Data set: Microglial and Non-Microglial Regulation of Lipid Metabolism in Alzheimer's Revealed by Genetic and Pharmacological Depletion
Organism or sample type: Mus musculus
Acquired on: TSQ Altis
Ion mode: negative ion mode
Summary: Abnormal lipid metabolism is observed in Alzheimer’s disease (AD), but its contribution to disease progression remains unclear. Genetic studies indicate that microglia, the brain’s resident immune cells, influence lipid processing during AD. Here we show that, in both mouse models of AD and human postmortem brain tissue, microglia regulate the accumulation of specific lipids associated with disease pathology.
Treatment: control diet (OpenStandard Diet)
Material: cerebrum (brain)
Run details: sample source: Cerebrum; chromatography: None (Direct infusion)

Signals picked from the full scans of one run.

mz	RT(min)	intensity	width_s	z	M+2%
936.6	0.76	3.0e4	19	1	-
985.7	0.76	2.6e4	10	-	-
798.2	0.78	5.1e4	9	-	-
639.6	0.78	4.8e4	25	-	-
850.3	0.78	4.7e4	8	-	-
626.4	0.78	3.7e4	3	-	-
803.7	0.78	3.1e4	7	-	-
947.9	0.78	2.8e4	12	-	-
979.4	0.78	2.8e4	4	-	-
922.6	0.78	2.7e4	10	-	-
928.6	0.78	2.7e4	21	-	-
957.3	0.78	2.4e4	16	-	-
988.9	0.79	4.1e4	8	-	-
802.0	0.79	3.7e4	6	-	-
898.3	0.79	3.4e4	4	-	-
934.6	0.79	3.3e4	4	-	-
669.9	0.79	3.3e4	17	-	-
655.5	0.79	3.2e4	10	-	-
947.4	0.79	2.5e4	6	-	-
955.9	0.79	2.4e4	8	-	-
806.5	0.80	6.3e4	8	-	-
614.3	0.80	5.8e4	13	-	-
677.4	0.80	5.7e4	9	-	-
782.9	0.80	4.5e4	7	-	-
718.0	0.80	3.9e4	3	-	-
630.1	0.80	3.8e4	6	-	-
781.9	0.80	3.6e4	7	-	-
963.1	0.80	3.2e4	15	-	-
893.6	0.80	2.8e4	9	-	-
944.9	0.80	2.6e4	8	-	-
953.2	0.80	2.1e4	6	-	-
933.9	0.80	1.7e4	9	-	-
719.0	0.82	5.1e4	14	-	-
949.3	0.82	3.1e4	3	-	-
928.0	0.82	3.0e4	14	-	-
853.2	0.83	3.7e4	5	-	-
986.5	0.83	3.4e4	12	-	-
946.2	0.83	3.1e4	18	-	-
992.4	0.83	2.7e4	5	-	-
949.0	0.83	2.3e4	10	-	-
757.1	0.84	4.9e4	6	-	-
769.8	0.84	4.9e4	6	-	-
698.0	0.84	4.8e4	17	-	-
646.1	0.84	4.7e4	5	-	-
618.8	0.84	3.3e4	10	-	-
930.3	0.84	3.0e4	17	-	-
939.6	0.84	2.9e4	10	-	-
997.0	0.84	2.3e4	9	-	-
962.7	0.84	1.7e4	6	-	-
673.4	0.86	5.1e4	11	-	-
876.4	0.86	4.6e4	18	-	-
814.7	0.86	4.1e4	10	-	-
624.6	0.86	4.1e4	15	-	-
958.0	0.86	2.9e4	5	-	-
937.5	0.86	2.3e4	10	-	-
900.1	0.86	1.9e4	5	-	-
662.0	0.87	5.4e4	7	-	-
736.3	0.87	5.1e4	4	-	-
641.9	0.87	4.2e4	10	-	-
653.4	0.87	4.1e4	12	-	-
644.8	0.87	3.8e4	6	-	-
818.1	0.87	3.5e4	6	-	-
977.6	0.87	3.1e4	10	-	-
713.6	0.87	3.0e4	6	-	-
826.3	0.87	2.9e4	8	-	-
970.7	0.87	2.9e4	6	-	-
956.4	0.87	2.5e4	10	-	-
991.6	0.87	2.4e4	4	-	-
602.5	0.88	5.8e4	13	1	-
758.6	0.88	5.2e4	10	-	-
781.4	0.88	4.8e4	21	-	-
892.6	0.88	4.6e4	7	-	-
759.9	0.88	4.3e4	10	-	-
919.2	0.90	4.5e4	10	1	-
974.0	0.91	2.6e4	17	-	-
635.7	0.92	5.2e4	5	-	-
709.2	0.94	5.3e4	12	-	-
784.2	0.94	5.0e4	6	-	-
993.0	0.94	4.6e4	6	-	-
627.6	0.94	4.2e4	8	-	-
874.3	0.94	2.9e4	4	-	-
999.5	0.95	1.8e4	10	-	-
